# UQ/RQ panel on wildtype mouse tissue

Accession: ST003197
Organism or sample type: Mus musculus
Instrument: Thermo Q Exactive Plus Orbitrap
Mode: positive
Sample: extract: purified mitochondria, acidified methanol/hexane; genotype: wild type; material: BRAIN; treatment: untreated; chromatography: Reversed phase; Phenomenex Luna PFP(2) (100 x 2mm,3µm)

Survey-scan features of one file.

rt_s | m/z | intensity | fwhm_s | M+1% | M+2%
26 | 721.142 | 4.7e4 | 1 | - | -
26 | 837.671 | 3.9e4 | 1 | - | -
26 | 665.169 | 3.7e4 | 1 | - | -
26 | 737.193 | 3.5e4 | 1 | - | -
26 | 877.256 | 2.7e4 | 1 | - | -
26 | 853.246 | 7.1e4 | 3 | 38 | -
26 | 885.261 | 6.4e4 | 3 | - | -
26 | 843.280 | 6.2e4 | 2 | - | -
26 | 869.273 | 5.7e4 | 2 | - | -
26 | 857.276 | 5.0e4 | 3 | - | -
26 | 859.254 | 3.0e4 | 2 | - | -
26 | 635.178 | 1.3e5 | 4 | - | -
26 | 705.202 | 9.7e4 | 1 | - | -
26 | 873.262 | 5.2e4 | 3 | - | -
26 | 867.250 | 4.3e4 | 1 | - | -
26 | 738.156 | 3.6e4 | 2 | - | -
26 | 693.201 | 3.1e4 | 2 | - | -
26 | 863.563 | 2.9e4 | 1 | - | -
27 | 708.219 | 8.0e4 | 3 | - | -
27 | 866.295 | 5.2e4 | 1 | - | -
27 | 832.241 | 3.8e4 | 2 | - | -
27 | 695.708 | 3.5e4 | 2 | - | -
27 | 692.194 | 3.4e4 | 3 | - | -
27 | 878.564 | 3.2e4 | 2 | - | -
27 | 802.567 | 3.0e4 | 1 | - | -
27 | 825.266 | 9.1e4 | 5 | 39 | -
27 | 690.195 | 8.3e4 | 1 | - | -
27 | 875.269 | 7.2e4 | 4 | - | -
27 | 990.346 | 6.5e4 | 4 | - | -
27 | 753.856 | 5.1e4 | 2 | 63 | -
27 | 746.365 | 4.5e4 | 2 | 49 | -
27 | 742.158 | 4.4e4 | 2 | - | -
27 | 631.216 | 3.7e4 | 1 | - | -
27 | 835.237 | 3.3e4 | 3 | - | -
27 | 916.925 | 2.9e4 | 2 | - | -
27 | 622.169 | 8.4e4 | 2 | - | -
27 | 605.675 | 3.6e4 | 2 | 74 | -
27 | 630.225 | 1.3e5 | 4 | - | -
27 | 865.313 | 1.3e5 | 3 | - | -
27 | 614.180 | 1.0e5 | 3 | 25 | -
27 | 704.711 | 8.6e4 | 3 | - | -
27 | 753.177 | 8.4e4 | 3 | 33 | -
27 | 662.251 | 5.4e4 | 2 | - | -
27 | 773.597 | 4.8e4 | 2 | - | -
27 | 751.180 | 3.8e4 | 1 | - | -
27 | 955.286 | 3.1e4 | 1 | - | -
27 | 971.098 | 2.7e4 | 1 | - | -
27 | 676.264 | 1.2e5 | 3 | - | -
27 | 686.254 | 1.1e5 | 5 | - | -
27 | 712.699 | 9.8e4 | 3 | 51 | -
27 | 719.208 | 9.2e4 | 1 | - | -
27 | 861.343 | 5.5e4 | 2 | - | -
27 | 758.367 | 5.4e4 | 3 | 60 | -
27 | 858.281 | 2.9e4 | 2 | - | -
27 | 713.214 | 7.9e4 | 1 | - | -
27 | 745.862 | 6.9e4 | 2 | - | -
27 | 697.202 | 5.3e4 | 4 | - | -
27 | 636.185 | 5.1e4 | 3 | - | -
27 | 617.169 | 3.7e4 | 3 | - | -
27 | 883.266 | 1.2e5 | 3 | - | -
27 | 793.243 | 1.0e5 | 4 | - | -
27 | 705.194 | 8.1e4 | 2 | - | -
27 | 612.183 | 7.9e4 | 2 | - | -
27 | 629.180 | 6.1e4 | 3 | - | -
27 | 621.184 | 5.7e4 | 3 | - | -
27 | 690.209 | 5.6e4 | 1 | - | -
27 | 784.226 | 5.3e4 | 2 | 77 | -
27 | 890.268 | 5.1e4 | 3 | - | -
27 | 614.679 | 4.5e4 | 2 | - | -
27 | 749.876 | 3.7e4 | 2 | - | -
27 | 620.174 | 3.5e4 | 3 | 52 | -
27 | 860.320 | 1.2e5 | 5 | 34 | -
27 | 645.249 | 7.4e4 | 2 | - | -
27 | 730.298 | 5.5e4 | 1 | - | -
27 | 867.262 | 4.5e4 | 2 | - | -
27 | 720.212 | 4.1e4 | 1 | - | -
27 | 694.193 | 3.7e4 | 1 | 83 | -
27 | 725.210 | 3.3e4 | 2 | - | -
27 | 820.303 | 3.2e4 | 3 | - | -
27 | 623.172 | 2.8e4 | 2 | - | -
28 | 613.159 | 1.0e5 | 2 | 51 | -
28 | 840.640 | 4.5e4 | 2 | - | -
28 | 765.862 | 4.2e4 | 2 | 70 | -
28 | 687.189 | 4.0e4 | 1 | - | -
28 | 646.239 | 2.9e4 | 1 | - | -
28 | 753.863 | 5.9e4 | 3 | 59 | -
28 | 701.194 | 3.8e4 | 2 | - | -
28 | 677.264 | 3.2e4 | 2 | - | -
28 | 682.224 | 1.2e5 | 4 | - | -
28 | 743.243 | 7.5e4 | 1 | - | -
28 | 883.755 | 5.8e4 | 3 | - | -
28 | 874.257 | 5.6e4 | 3 | - | -
28 | 634.449 | 3.3e4 | 4 | - | -
28 | 697.209 | 5.0e4 | 2 | - | -
28 | 680.207 | 3.1e4 | 1 | - | -
28 | 699.265 | 1.1e5 | 2 | - | -
28 | 659.254 | 5.1e4 | 2 | - | -
28 | 678.476 | 3.5e4 | 3 | - | -
28 | 677.251 | 3.4e4 | 1 | - | -
28 | 829.283 | 5.1e4 | 1 | - | -
28 | 841.704 | 4.9e4 | 1 | - | -
28 | 760.217 | 4.6e4 | 2 | - | -
28 | 714.212 | 4.3e4 | 3 | - | -
28 | 728.233 | 3.4e4 | 2 | - | -
28 | 648.187 | 6.7e4 | 2 | - | -
28 | 879.336 | 5.1e4 | 1 | - | -
28 | 612.187 | 6.8e4 | 1 | - | -
28 | 691.189 | 5.2e4 | 1 | - | -
28 | 861.326 | 4.5e4 | 1 | - | -
28 | 703.558 | 3.7e4 | 2 | - | -
29 | 976.768 | 1.2e5 | 2 | 57 | -
29 | 830.716 | 6.3e4 | 2 | - | -
29 | 690.281 | 5.6e4 | 1 | - | -
29 | 848.633 | 5.5e4 | 2 | - | -
29 | 720.212 | 5.5e4 | 2 | - | -
29 | 966.093 | 5.2e4 | 1 | - | -
29 | 841.712 | 4.6e4 | 2 | - | -
29 | 766.384 | 3.2e4 | 2 | - | -
29 | 730.307 | 1.4e5 | 1 | - | -
29 | 785.573 | 1.3e5 | 3 | - | -
29 | 864.648 | 1.1e5 | 3 | 43 | 65
29 | 725.528 | 1.1e5 | 3 | - | -
29 | 840.654 | 9.5e4 | 1 | - | -
29 | 862.625 | 9.0e4 | 2 | - | -
29 | 764.518 | 8.3e4 | 5 | - | -
29 | 855.574 | 7.9e4 | 2 | - | -
29 | 833.720 | 6.7e4 | 1 | - | -
29 | 773.603 | 6.4e4 | 1 | - | -
29 | 827.277 | 5.2e4 | 2 | - | -
29 | 714.542 | 4.7e4 | 3 | - | -
29 | 642.515 | 3.1e4 | 1 | - | -
29 | 804.552 | 1.3e5 | 4 | 64 | -
29 | 768.786 | 1.2e5 | 5 | - | -
29 | 837.674 | 1.2e5 | 2 | - | -
29 | 776.855 | 1.1e5 | 2 | - | -
29 | 912.743 | 1.0e5 | 2 | 46 | -
29 | 792.306 | 1.0e5 | 4 | - | -
29 | 729.589 | 8.6e4 | 3 | - | -
29 | 925.747 | 7.8e4 | 2 | - | -
29 | 824.615 | 7.6e4 | 2 | - | -
29 | 765.524 | 6.8e4 | 3 | - | -
29 | 776.321 | 6.7e4 | 3 | - | -
29 | 645.235 | 6.7e4 | 2 | - | -
29 | 971.095 | 6.3e4 | 2 | - | -
29 | 705.206 | 6.1e4 | 1 | - | -
29 | 823.631 | 6.1e4 | 2 | - | -
29 | 865.299 | 6.0e4 | 1 | - | -
29 | 914.755 | 4.9e4 | 2 | - | -
29 | 611.539 | 4.0e4 | 3 | - | -
29 | 858.590 | 3.6e4 | 3 | - | -
29 | 688.526 | 3.4e4 | 3 | - | -
29 | 704.564 | 3.3e4 | 0 | - | -
29 | 719.727 | 3.2e4 | 1 | - | -
29 | 799.656 | 2.8e4 | 2 | - | -
29 | 719.203 | 1.1e5 | 3 | - | -
29 | 828.539 | 1.0e5 | 4 | 55 | -
29 | 776.260 | 9.9e4 | 4 | - | -
29 | 829.714 | 9.8e4 | 3 | - | -
29 | 797.586 | 8.4e4 | 3 | - | -
29 | 759.880 | 7.4e4 | 1 | - | -
29 | 965.596 | 6.8e4 | 2 | 111 | -
29 | 703.697 | 6.8e4 | 3 | - | -
29 | 802.570 | 6.4e4 | 1 | - | -
29 | 878.571 | 6.3e4 | 4 | 58 | -
29 | 827.700 | 6.3e4 | 3 | 56 | -
29 | 628.190 | 6.1e4 | 2 | - | -
29 | 608.384 | 6.0e4 | 2 | - | -
29 | 651.200 | 5.7e4 | 4 | - | -
29 | 963.100 | 5.7e4 | 0 | - | -
29 | 764.875 | 5.6e4 | 1 | 65 | -
29 | 739.546 | 4.7e4 | 4 | - | -
29 | 763.891 | 4.2e4 | 1 | - | -
29 | 830.548 | 1.3e5 | 3 | 50 | -
29 | 669.157 | 9.6e4 | 2 | - | -
29 | 977.591 | 8.5e4 | 1 | 132 | -
29 | 922.719 | 6.6e4 | 3 | 64 | -
29 | 973.586 | 5.8e4 | 1 | 103 | -
29 | 668.164 | 5.7e4 | 1 | - | -
29 | 765.869 | 4.9e4 | 1 | - | -
29 | 719.693 | 4.6e4 | 3 | - | -
29 | 757.371 | 4.3e4 | 1 | - | -
29 | 652.419 | 3.8e4 | 1 | - | -
29 | 772.871 | 3.7e4 | 1 | - | -
29 | 654.254 | 3.3e4 | 1 | - | -
29 | 723.211 | 1.3e5 | 1 | - | -
29 | 662.199 | 1.2e5 | 2 | - | -
29 | 631.180 | 1.1e5 | 1 | 35 | -
29 | 613.168 | 8.7e4 | 1 | - | -
29 | 969.601 | 7.6e4 | 1 | 115 | -
29 | 710.205 | 7.5e4 | 1 | - | -
29 | 760.864 | 7.2e4 | 2 | - | -
29 | 756.880 | 6.5e4 | 1 | - | -
29 | 752.871 | 6.3e4 | 1 | 54 | -
29 | 990.099 | 4.9e4 | 1 | - | -
29 | 856.576 | 4.8e4 | 3 | - | -
29 | 626.227 | 4.4e4 | 2 | - | -
29 | 771.881 | 4.4e4 | 2 | 101 | -
29 | 759.180 | 4.1e4 | 1 | - | -
29 | 695.705 | 4.1e4 | 0 | - | -
29 | 653.148 | 4.0e4 | 3 | - | -
